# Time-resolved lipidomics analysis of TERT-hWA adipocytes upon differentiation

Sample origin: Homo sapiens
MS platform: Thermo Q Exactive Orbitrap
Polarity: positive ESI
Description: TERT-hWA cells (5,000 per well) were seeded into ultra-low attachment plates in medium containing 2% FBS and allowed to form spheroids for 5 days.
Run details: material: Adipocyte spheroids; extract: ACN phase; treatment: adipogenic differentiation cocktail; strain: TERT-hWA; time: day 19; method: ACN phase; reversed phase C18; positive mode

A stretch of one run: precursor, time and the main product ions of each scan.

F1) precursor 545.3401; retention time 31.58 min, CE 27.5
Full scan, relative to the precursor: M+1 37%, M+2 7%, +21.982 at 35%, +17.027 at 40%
363.1726,999;307.1099,392;423.2307,299;158.9645,210;232.9106,203;419.2352,198;90.9773,185;433.2140,109;251.0473,94;226.9521,93;479.2936,79;489.2770,79;97.0067,73;367.1670,68

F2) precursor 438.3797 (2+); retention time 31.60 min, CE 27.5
239.1494,999;133.0863,851;89.0604,633;65.6144,324;177.1126,189;149.1177,117;151.0969,99;80.9486,93;195.1232,81;216.9231,76;90.9773,70;97.0088,58;107.9674,45;227.2010,45

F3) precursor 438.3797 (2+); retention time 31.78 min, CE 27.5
133.0862,999;239.1493,998;89.0604,719;177.1126,205;66.4129,108;149.1176,104;151.0966,99;80.9486,86;195.1231,85;216.9231,71;90.9773,63;107.0708,56;227.2008,50;158.9644,45

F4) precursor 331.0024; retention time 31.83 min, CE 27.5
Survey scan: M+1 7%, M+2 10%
98.9848,999;159.0421,239;176.9896,130;80.9486,106;178.9023,64;174.9926,57;116.9952,30;237.0475,26;100.9891,25

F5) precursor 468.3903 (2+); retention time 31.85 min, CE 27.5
133.0863,999;89.0604,878;283.1756,618;65.8158,417;177.1125,367;216.9231,261;80.9486,257;128.9538,239;90.9773,219;82.9457,157;239.1496,102;195.1232,99;158.9646,91;206.8946,91

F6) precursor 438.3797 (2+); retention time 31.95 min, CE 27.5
239.1495,999;133.0863,965;89.0604,731;66.0152,197;177.1126,170;149.1176,100;195.1232,95;80.9485,81;151.0970,73;107.9674,63;216.9232,51;90.9773,49;97.0084,45;158.9644,44

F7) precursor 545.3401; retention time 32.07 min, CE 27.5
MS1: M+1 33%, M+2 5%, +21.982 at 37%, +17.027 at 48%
363.1724,999;307.1100,352;423.2302,234;419.2352,218;232.9104,215;90.9774,200;158.9643,189;226.9518,110;479.2933,84;433.2142,81;178.9024,72;251.0472,65;300.8979,64;489.2772,61

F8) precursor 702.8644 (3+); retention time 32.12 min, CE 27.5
226.9519,999;362.9268,215;158.9645,100;294.9395,66;430.9145,57;177.1122,23

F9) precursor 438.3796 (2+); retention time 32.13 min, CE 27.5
133.0863,999;239.1494,933;89.0604,638;177.1125,177;66.4128,134;151.0967,91;216.9233,89;149.1176,78;90.9773,71;80.9486,70;195.1234,67;107.0709,55;158.9646,45;97.0072,40

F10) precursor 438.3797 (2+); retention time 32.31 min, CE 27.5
239.1493,999;133.0863,928;89.0604,672;177.1126,186;151.0968,108;66.4123,92;149.1175,92;216.9229,91;80.9486,88;90.9773,87;195.1234,85;107.9672,56;158.9644,52;107.0707,49

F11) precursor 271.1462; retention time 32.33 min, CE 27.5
159.0209,999;57.0708,325;219.0786,243;215.0835,196;135.0032,147;254.1129,62;197.0789,51;95.0862,50;176.9082,42;109.1017,35;123.0420,35;147.1172,34;91.0549,30;95.0498,29

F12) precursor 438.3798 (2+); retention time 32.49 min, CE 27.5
239.1493,999;133.0863,937;89.0604,599;65.6132,210;177.1123,149;216.9230,137;65.6113,109;151.0969,107;97.0069,104;149.1178,95;80.9486,92;195.1233,90;90.9773,88;158.9645,70

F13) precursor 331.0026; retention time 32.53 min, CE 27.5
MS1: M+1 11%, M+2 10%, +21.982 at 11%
98.9848,999;159.0420,248;176.9896,134;80.9486,103;178.9023,65;174.9926,60;100.9890,27;116.9954,22;237.0475,21

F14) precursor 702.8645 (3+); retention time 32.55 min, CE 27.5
226.9519,999;362.9269,225;158.9644,123;294.9393,64;430.9151,56

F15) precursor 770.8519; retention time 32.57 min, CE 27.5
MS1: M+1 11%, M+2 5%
226.9519,999;158.9644,190;90.9772,126;362.9269,120;294.9394,45;430.9145,33

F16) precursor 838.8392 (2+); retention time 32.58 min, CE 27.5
226.9518,999;362.9268,499;430.9147,274;294.9394,112;158.9643,97;498.9023,40

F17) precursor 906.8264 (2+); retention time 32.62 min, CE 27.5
226.9518,999;362.9269,534;430.9147,372;158.9644,119;294.9394,102;498.9022,62;566.8898,44;634.8769,27

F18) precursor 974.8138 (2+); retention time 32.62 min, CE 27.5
226.9518,999;362.9268,715;430.9146,597;294.9393,123;158.9643,117;498.9020,116;566.8896,85;634.8770,45;702.8646,44;770.8514,26

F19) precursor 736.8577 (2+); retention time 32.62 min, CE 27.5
226.9518,999;362.9268,360;158.9643,309;430.9146,289;294.9393,74;498.9022,65;566.8898,36;227.9552,21

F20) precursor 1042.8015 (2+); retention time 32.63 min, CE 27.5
226.9518,999;430.9147,849;362.9269,811;498.9023,202;294.9394,134;158.9643,132;566.8900,125;634.8770,78;702.8643,76;770.8516,50;838.8391,28

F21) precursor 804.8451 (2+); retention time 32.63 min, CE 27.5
226.9518,999;362.9269,432;430.9147,422;158.9644,319;498.9023,122;566.8897,94;294.9395,67;634.8774,42;702.8654,25;227.9550,23

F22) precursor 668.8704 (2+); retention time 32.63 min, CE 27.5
226.9518,999;158.9644,323;362.9268,308;430.9147,215;294.9394,64;498.9024,31;227.9552,20

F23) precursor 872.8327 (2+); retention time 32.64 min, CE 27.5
226.9518,999;430.9146,570;362.9268,447;158.9643,334;498.9022,180;566.8897,162;634.8773,79;294.9394,77;702.8640,74;770.8514,24;431.9189,23

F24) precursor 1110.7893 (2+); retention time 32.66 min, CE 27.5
430.9146,999;362.9268,819;226.9518,817;498.9022,262;566.8895,194;158.9643,130;294.9395,121;702.8643,98;634.8769,96;770.8515,60;838.8392,49;906.8271,28

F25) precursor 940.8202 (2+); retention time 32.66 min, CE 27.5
226.9518,999;430.9147,607;362.9268,462;158.9644,322;566.8898,229;498.9021,213;634.8770,145;702.8648,120;294.9395,71;770.8523,61;838.8397,25;431.9180,20

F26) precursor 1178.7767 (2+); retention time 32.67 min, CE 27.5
430.9147,999;362.9268,736;226.9518,726;498.9022,304;566.8897,269;702.8646,149;634.8773,147;294.9393,94;770.8518,87;838.8392,71;906.8268,51;974.8127,22;1042.8091,21

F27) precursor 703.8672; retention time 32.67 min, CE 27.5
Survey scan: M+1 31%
226.9519,999;227.9553,362;158.9644,247;90.9772,206;362.9271,58;159.9676,51;363.9299,39;97.0079,25;294.9397,21

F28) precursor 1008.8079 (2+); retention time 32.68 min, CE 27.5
226.9520,999;430.9149,599;362.9271,447;158.9644,317;566.8898,257;498.9026,235;702.8652,207;634.8773,198;770.8519,125;294.9399,67;838.8390,60;906.8300,29;431.9201,29;227.9552,24

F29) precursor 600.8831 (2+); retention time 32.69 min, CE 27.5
226.9518,999;158.9643,362;90.9772,296;133.0863,234;89.0604,156;362.9270,144;430.9152,115;177.1125,86;97.0089,74;97.0057,56;294.9392,48;126.2368,45;1134.6031,39;233.6508,39

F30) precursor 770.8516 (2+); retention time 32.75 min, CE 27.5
226.9518,999;362.9268,276;158.9644,121;430.9147,115;294.9395,65
